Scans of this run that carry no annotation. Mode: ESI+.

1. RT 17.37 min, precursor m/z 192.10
{"mz": [135.1024],
 "y": [999]}

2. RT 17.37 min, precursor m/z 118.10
{"mz": [58.0654, 59.0734, 59.9289, 76.9328, 72.9359, 61.9278, 89.9061],
 "y": [999, 259, 217, 179, 122, 67, 44]}

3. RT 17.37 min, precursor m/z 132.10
{"mz": [62.9276, 90.9029, 103.9546, 61.9280, 72.9383, 51.0224],
 "y": [999, 518, 293, 182, 114, 44]}

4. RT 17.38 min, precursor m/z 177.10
{"mz": [135.9276, 94.8982, 149.0214, 91.0520, 98.9672, 121.0271, 59.9289, 121.0994, 126.9757],
 "y": [999, 965, 811, 263, 146, 121, 114, 61, 41]}

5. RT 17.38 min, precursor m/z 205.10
{"mz": [149.0237, 123.0783, 160.9923, 149.0945, 79.0556, 187.1096],
 "y": [999, 435, 284, 205, 100, 77]}

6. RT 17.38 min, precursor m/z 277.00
{"mz": [183.0424, 145.0963],
 "y": [999, 297]}

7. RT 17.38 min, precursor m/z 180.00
{"mz": [180.1432, 180.1715, 180.0990],
 "y": [999, 908, 363]}

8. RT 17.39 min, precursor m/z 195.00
{"mz": [167.0691, 95.0480, 121.0266, 77.0369, 163.0751, 65.0365, 119.0895, 149.0560, 93.0335, 177.1015],
 "y": [999, 699, 610, 426, 152, 145, 86, 85, 68, 53]}

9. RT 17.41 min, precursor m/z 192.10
{"mz": [105.9561],
 "y": [999]}

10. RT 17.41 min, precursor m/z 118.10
{"mz": [58.0647, 59.0720, 59.9296, 61.9263, 76.9338, 72.9366, 68.9420, 56.0494],
 "y": [999, 261, 174, 100, 100, 70, 44, 40]}

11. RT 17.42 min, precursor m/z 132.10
{"mz": [62.9282, 90.9025, 103.9565, 102.9519, 86.0977, 73.9336],
 "y": [999, 463, 286, 50, 45, 42]}

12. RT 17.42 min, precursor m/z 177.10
{"mz": [135.9249, 94.8988, 149.0220, 57.9301, 91.0551, 109.1045, 135.0796, 98.9600, 59.9295, 100.9572],
 "y": [999, 853, 727, 302, 158, 138, 115, 99, 77, 66]}

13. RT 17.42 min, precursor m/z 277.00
{"mz": [183.0444, 135.9217, 55.0516, 133.0643],
 "y": [999, 287, 274, 142]}

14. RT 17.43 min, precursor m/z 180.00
{"mz": [162.0976, 122.0983, 108.0783, 73.0321, 52.9460],
 "y": [999, 867, 612, 335, 285]}

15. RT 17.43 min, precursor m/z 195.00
{"mz": [167.0699, 95.0479, 121.0284, 77.0378, 163.0765, 149.0586, 177.1580, 123.0845, 51.0250, 95.0855],
 "y": [999, 816, 573, 454, 326, 311, 121, 101, 91, 89]}

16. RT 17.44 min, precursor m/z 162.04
{"mz": [73.0293, 116.0685, 146.0933, 70.0678, 131.0777, 130.0660, 57.9382, 99.9691, 77.0413, 58.9418],
 "y": [999, 616, 146, 101, 69, 69, 61, 60, 53, 46]}

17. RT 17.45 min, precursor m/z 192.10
{"mz": [132.9058, 91.0530],
 "y": [999, 621]}

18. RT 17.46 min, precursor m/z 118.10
{"mz": [58.0655, 59.0730, 59.9298, 76.9316, 61.9287, 72.9410, 89.9364],
 "y": [999, 309, 189, 167, 94, 72, 53]}

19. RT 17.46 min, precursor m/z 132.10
{"mz": [62.9287, 90.9030, 103.9561, 63.9263, 55.9350, 61.9271, 102.9527],
 "y": [999, 535, 340, 66, 60, 55, 41]}

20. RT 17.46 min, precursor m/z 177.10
{"mz": [149.0259, 94.8987, 91.0535, 135.9278, 77.0363, 57.9372, 100.9573, 149.0939, 59.9296, 177.0966],
 "y": [999, 914, 806, 806, 300, 205, 196, 119, 113, 97]}

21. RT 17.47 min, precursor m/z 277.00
{"mz": [217.8584, 135.9256],
 "y": [999, 789]}

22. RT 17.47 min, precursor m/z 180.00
{"mz": [108.0779, 73.0316, 55.0563],
 "y": [999, 657, 571]}

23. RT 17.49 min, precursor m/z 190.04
{"mz": [190.1599],
 "y": [999]}

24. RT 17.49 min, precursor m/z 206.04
{"mz": [67.0527],
 "y": [999]}

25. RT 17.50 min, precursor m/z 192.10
{"mz": [192.1329, 192.1770],
 "y": [999, 200]}

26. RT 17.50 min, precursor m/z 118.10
{"mz": [58.0650, 59.0725, 59.9290, 76.9328, 72.9353, 71.9285, 55.9343, 57.9324, 61.9289, 99.9630],
 "y": [999, 259, 221, 218, 185, 116, 108, 99, 93, 43]}

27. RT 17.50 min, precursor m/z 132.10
{"mz": [62.9285, 90.9018, 103.9564, 73.9339, 55.9372, 61.9266],
 "y": [999, 736, 290, 189, 110, 77]}

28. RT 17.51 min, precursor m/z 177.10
{"mz": [135.9272, 94.9001, 149.0219, 135.9355, 135.0752, 65.0377, 133.1047, 121.0292, 100.9548, 91.0472],
 "y": [999, 975, 345, 240, 188, 163, 140, 133, 122, 116]}

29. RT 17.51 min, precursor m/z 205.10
{"mz": [77.0390, 123.0808, 67.0544],
 "y": [999, 631, 133]}

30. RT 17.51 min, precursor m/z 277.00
{"mz": [235.1669, 119.0794, 72.9336],
 "y": [999, 533, 278]}

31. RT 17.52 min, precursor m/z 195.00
{"mz": [95.0471, 121.0285, 167.0716, 149.0621, 77.0390, 163.0786, 65.0375, 149.1331, 93.0324, 136.0416],
 "y": [999, 661, 648, 570, 444, 179, 122, 105, 104, 100]}

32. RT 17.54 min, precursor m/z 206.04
{"mz": [146.8917],
 "y": [999]}

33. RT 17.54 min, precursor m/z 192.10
{"mz": [132.9046, 134.0932],
 "y": [999, 669]}

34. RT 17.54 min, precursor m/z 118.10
{"mz": [58.0640, 59.0727, 76.9306, 59.9299, 72.9387, 61.9267, 56.9424],
 "y": [999, 274, 230, 164, 129, 120, 63]}

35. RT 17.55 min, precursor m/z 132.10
{"mz": [62.9273, 90.9049, 103.9558, 61.9270, 55.9331, 73.9399, 89.9392],
 "y": [999, 534, 378, 144, 97, 74, 61]}

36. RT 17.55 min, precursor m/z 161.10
{"mz": [91.0549, 105.0634, 131.0589, 77.0380, 146.0873, 65.0363, 79.0533, 131.0823, 118.0463, 115.0595],
 "y": [999, 734, 449, 387, 356, 277, 262, 112, 53, 53]}

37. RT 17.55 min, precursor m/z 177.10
{"mz": [135.9260, 94.8979, 149.0278, 121.0989, 91.0504, 65.0369, 160.0815, 147.0971, 131.0815, 95.0847],
 "y": [999, 928, 873, 391, 375, 199, 189, 182, 129, 109]}

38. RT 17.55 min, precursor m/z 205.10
{"mz": [123.0809, 115.0511, 177.1272, 195.0658, 145.9625, 117.0607, 57.9346],
 "y": [999, 966, 639, 503, 290, 130, 91]}

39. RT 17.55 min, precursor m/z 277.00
{"mz": [184.0449, 235.1707, 91.0531],
 "y": [999, 565, 351]}

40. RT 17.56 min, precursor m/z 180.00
{"mz": [108.0773, 77.0426, 55.0559],
 "y": [999, 843, 713]}

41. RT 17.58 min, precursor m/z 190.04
{"mz": [57.9347],
 "y": [999]}

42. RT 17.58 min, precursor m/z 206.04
{"mz": [73.0284],
 "y": [999]}

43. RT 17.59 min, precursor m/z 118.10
{"mz": [58.0648, 59.0731, 59.9300, 61.9264, 89.9387, 76.9310, 51.9396, 72.9344, 72.0810],
 "y": [999, 192, 149, 147, 117, 117, 48, 42, 42]}

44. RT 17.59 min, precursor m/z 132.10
{"mz": [62.9282, 90.9028, 103.9534, 61.9279, 55.9334],
 "y": [999, 511, 305, 100, 63]}

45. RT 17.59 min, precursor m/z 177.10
{"mz": [135.9251, 149.0225, 94.8991, 77.0368, 57.9371, 159.0975, 115.0590, 107.0500, 95.0895, 159.1143],
 "y": [999, 955, 640, 292, 169, 160, 136, 131, 124, 120]}

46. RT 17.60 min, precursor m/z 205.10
{"mz": [123.0749, 135.1145, 79.0536, 177.0938, 93.0691, 149.0263, 95.0847, 81.0714, 77.0380, 121.1025],
 "y": [999, 763, 500, 499, 461, 458, 274, 169, 165, 155]}

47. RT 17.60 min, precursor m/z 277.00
{"mz": [105.0701, 147.0829, 91.0602],
 "y": [999, 709, 372]}

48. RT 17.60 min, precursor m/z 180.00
{"mz": [108.0791, 91.0521],
 "y": [999, 917]}

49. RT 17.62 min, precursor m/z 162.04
{"mz": [73.0279, 116.0686, 131.0699, 146.0955, 130.0615, 73.9540, 92.0545, 120.0858, 57.9330, 118.0733],
 "y": [999, 424, 282, 255, 187, 121, 90, 77, 71, 51]}

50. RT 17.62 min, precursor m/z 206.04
{"mz": [73.0293, 131.0017],
 "y": [999, 669]}

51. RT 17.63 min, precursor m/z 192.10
{"mz": [120.9559, 122.1020],
 "y": [999, 753]}

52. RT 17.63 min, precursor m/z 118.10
{"mz": [58.0649, 59.0727, 76.9323, 59.9291, 61.9250, 89.9409, 72.9409, 72.9361],
 "y": [999, 265, 217, 167, 110, 83, 75, 63]}

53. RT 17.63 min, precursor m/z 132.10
{"mz": [62.9283, 90.9034, 103.9535, 63.9278, 89.9368],
 "y": [999, 390, 200, 57, 41]}

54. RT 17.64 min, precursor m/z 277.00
{"mz": [232.1006, 55.0551, 122.9699, 69.0720, 205.0993, 129.8748],
 "y": [999, 913, 727, 545, 470, 374]}

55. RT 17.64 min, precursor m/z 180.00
{"mz": [138.0982, 73.0268, 134.1024, 116.0559, 108.0801, 106.0671, 77.0361],
 "y": [999, 727, 656, 611, 442, 292, 249]}

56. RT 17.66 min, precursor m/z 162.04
{"mz": [73.0285, 116.0712, 70.0618, 98.9571, 146.0956, 92.0567, 130.0662, 99.9657, 60.9347],
 "y": [999, 649, 133, 132, 128, 127, 121, 79, 62]}

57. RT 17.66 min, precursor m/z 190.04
{"mz": [148.9000],
 "y": [999]}

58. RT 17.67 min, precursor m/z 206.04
{"mz": [206.0986, 206.1974],
 "y": [999, 999]}

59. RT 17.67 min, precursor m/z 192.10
{"mz": [132.8970],
 "y": [999]}

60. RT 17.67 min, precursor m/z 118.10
{"mz": [58.0648, 76.9314, 59.0735, 59.9304, 71.9319, 72.9361, 61.9266],
 "y": [999, 306, 245, 150, 105, 82, 65]}

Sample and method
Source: Mus musculus
Mass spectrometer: ABI Sciex 5600 TripleTOF
Sample: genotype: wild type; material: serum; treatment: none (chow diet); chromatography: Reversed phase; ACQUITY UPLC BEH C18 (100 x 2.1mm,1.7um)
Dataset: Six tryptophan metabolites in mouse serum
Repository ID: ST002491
